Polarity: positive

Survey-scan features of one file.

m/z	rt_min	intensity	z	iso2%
717.643	17.54	1.9e1	-	-
480.454	17.54	1.6e1	-	-
483.468	17.54	1.2e1	-	-
649.661	17.55	3.9e1	-	-
542.578	17.55	2.3e1	-	-
438.394	17.55	1.0e1	-	-
577.556	17.56	4.8e1	-	-
554.572	17.56	4.5e1	-	-
595.605	17.56	3.7e1	-	-
273.175	17.56	3.6e1	-	-
616.577	17.56	4.8e1	-	-
611.630	17.56	3.6e1	-	-
521.483	17.56	2.9e1	-	-
639.665	17.56	2.5e1	-	-
597.496	17.56	2.2e1	-	-
515.454	17.56	1.4e1	-	-
331.218	17.56	1.4e1	-	-
593.587	17.57	4.9e1	-	-
182.195	17.57	3.8e1	-	-
670.643	17.57	2.5e1	-	-
527.547	17.57	1.4e1	-	-
559.497	17.58	3.5e1	-	-
657.630	17.58	2.9e1	-	-
570.594	17.58	2.7e1	-	-
543.461	17.58	2.3e1	-	-
733.732	17.58	1.5e1	-	-
147.936	17.58	1.1e1	-	-
781.197	17.59	3.0e1	-	-
130.162	17.59	1.0e1	-	-
217.110	17.60	3.2e1	-	-
627.563	17.60	2.8e1	-	-
477.423	17.60	1.6e1	-	-
584.491	17.60	1.4e1	-	-
141.140	17.61	3.3e1	-	-
145.990	17.61	3.3e1	-	-
326.885	17.61	2.2e1	-	-
506.472	17.61	2.1e1	-	-
667.585	17.61	1.8e1	-	-
838.852	17.61	1.7e1	-	-
569.861	17.61	8.1e0	-	-
584.599	17.62	2.9e1	-	-
754.736	17.62	1.8e1	-	-
537.923	17.62	1.5e1	-	-
741.892	17.62	1.1e1	-	-
655.606	17.63	3.5e1	-	-
671.642	17.63	2.8e1	-	-
525.521	17.63	2.7e1	-	-
326.880	17.63	2.6e1	-	-
518.470	17.63	2.5e1	-	-
605.903	17.63	1.9e1	-	-
107.968	17.63	1.2e1	-	-
294.950	17.63	1.1e1	-	-
149.935	17.63	9.7e0	-	-
522.498	17.64	3.6e1	-	-
556.581	17.64	3.0e1	-	-
530.467	17.64	1.9e1	-	-
362.935	17.65	5.0e1	-	-
600.552	17.65	4.7e1	-	-
720.712	17.65	4.1e1	-	-
535.500	17.65	3.4e1	-	-
566.895	17.65	2.9e1	-	-
634.886	17.65	2.7e1	-	-
505.447	17.65	2.2e1	-	-
102.091	17.65	1.9e1	-	-
515.430	17.65	1.5e1	-	-
702.669	17.66	4.6e1	-	-
684.633	17.66	3.5e1	-	-
730.721	17.66	3.1e1	-	-
598.632	17.66	3.0e1	-	-
519.467	17.66	2.7e1	-	-
570.614	17.66	2.5e1	-	-
542.569	17.66	2.0e1	-	-
755.686	17.66	1.6e1	-	-
774.787	17.66	1.5e1	-	-
704.682	17.67	5.0e1	-	-
587.530	17.67	4.9e1	-	-
567.560	17.67	4.7e1	-	-
537.515	17.67	4.4e1	-	-
600.541	17.67	4.1e1	-	-
645.600	17.67	4.0e1	-	-
558.505	17.67	2.7e1	-	-
511.493	17.67	2.2e1	-	-
760.732	17.67	2.0e1	-	-
527.538	17.67	1.8e1	-	-
938.741	17.67	1.3e1	-	-
549.521	17.67	4.9e1	-	-
575.533	17.67	4.6e1	-	-
534.503	17.67	3.9e1	-	-
506.464	17.67	2.1e1	-	-
541.441	17.67	1.9e1	-	-
682.640	17.68	3.9e1	-	-
691.669	17.68	3.2e1	-	-
521.487	17.68	2.8e1	-	-
129.990	17.68	2.7e1	-	-
611.528	17.68	2.6e1	-	-
492.439	17.68	2.5e1	-	-
530.849	17.68	1.7e1	-	-
748.775	17.68	1.6e1	-	-
555.444	17.68	1.2e1	-	-
570.489	17.69	2.5e1	-	-
479.425	17.69	1.6e1	-	-
617.587	17.70	4.8e1	-	-
686.656	17.70	4.6e1	-	-
627.569	17.70	3.5e1	-	-
734.733	17.70	3.4e1	-	-
157.089	17.70	9.1e0	-	-
510.511	17.71	3.7e1	-	-
273.172	17.71	3.5e1	-	-
733.723	17.71	2.7e1	-	-
569.588	17.71	2.5e1	-	-
744.711	17.71	2.4e1	-	-
515.423	17.71	1.6e1	-	-
697.613	17.71	1.6e1	-	-
339.351	17.71	1.4e1	-	-
147.932	17.71	1.0e1	-	-
547.502	17.72	4.5e1	-	-
526.537	17.72	4.4e1	-	-
668.635	17.72	3.9e1	-	-
628.587	17.72	3.9e1	-	-
517.448	17.72	2.8e1	-	-
719.731	17.72	2.6e1	-	-
484.487	17.72	2.2e1	-	-
736.717	17.72	2.0e1	-	-
743.671	17.72	1.8e1	-	-
250.185	17.72	1.7e1	-	-
536.522	17.72	5.0e1	-	-
614.555	17.72	4.9e1	-	-
613.555	17.72	4.3e1	-	-
560.523	17.72	3.9e1	-	-
362.931	17.72	2.9e1	-	-
494.459	17.72	2.9e1	-	-
516.439	17.72	1.9e1	-	-
215.128	17.72	1.8e1	-	-
617.567	17.73	4.9e1	-	-
629.573	17.73	4.1e1	-	-
533.478	17.73	3.6e1	-	-
702.696	17.73	3.5e1	-	-
532.483	17.73	3.0e1	-	-
598.636	17.73	2.7e1	-	-
406.337	17.73	1.9e1	-	-
643.603	17.74	4.3e1	-	-
692.707	17.74	4.2e1	-	-
546.502	17.74	3.8e1	-	-
586.543	17.74	3.5e1	-	-
508.489	17.74	3.4e1	-	-
583.484	17.74	2.1e1	-	-
503.435	17.74	2.0e1	-	-
731.699	17.74	1.8e1	-	-
661.645	17.75	4.5e1	-	-
672.642	17.75	4.4e1	-	-
674.661	17.75	4.3e1	-	-
522.496	17.75	4.1e1	-	-
519.465	17.75	2.8e1	-	-
601.549	17.76	4.7e1	-	-
524.522	17.76	4.7e1	-	-
675.646	17.76	3.4e1	-	-
700.658	17.76	3.2e1	-	-
527.439	17.76	2.1e1	-	-
449.383	17.76	1.4e1	-	-
107.973	17.76	1.3e1	-	-
635.628	17.77	4.6e1	-	-
537.519	17.77	3.5e1	-	-
506.474	17.77	2.6e1	-	-
747.736	17.77	2.0e1	-	-
478.440	17.77	1.4e1	-	-
562.532	17.78	4.9e1	-	-
573.516	17.78	4.1e1	-	-
495.469	17.78	2.6e1	-	-
512.522	17.78	2.5e1	-	-
561.520	17.78	4.4e1	-	-
563.540	17.79	3.8e1	-	-
178.994	17.82	3.4e1	-	-
504.723	17.82	3.2e1	-	-
183.964	17.83	4.2e1	-	-
263.875	17.83	2.9e1	-	-
475.725	17.85	3.0e1	-	-
171.993	17.85	2.9e1	-	-
112.961	17.86	4.1e1	-	-
110.978	17.86	1.4e1	-	-
358.819	17.88	4.1e1	-	-
102.094	17.88	1.2e1	-	-
139.926	17.88	1.0e1	-	-
133.928	17.89	3.8e1	-	-
217.865	17.89	2.1e1	-	-
391.788	17.89	1.9e1	-	-
102.012	17.89	1.2e1	-	-
169.982	17.90	5.0e1	-	-
185.991	17.90	4.7e1	-	-
410.780	17.91	1.2e1	-	-
156.972	17.92	4.2e1	-	-
108.964	17.92	1.7e1	-	-
112.963	17.93	4.5e1	-	-
137.966	17.93	1.3e1	-	-
215.887	17.93	9.1e0	-	-
145.937	17.94	4.1e1	-	-
137.990	17.94	2.4e1	-	-
125.969	17.94	1.9e1	-	-
127.460	17.94	1.1e1	-	-
163.995	17.94	1.8e1	-	-
187.966	17.94	1.6e1	-	-
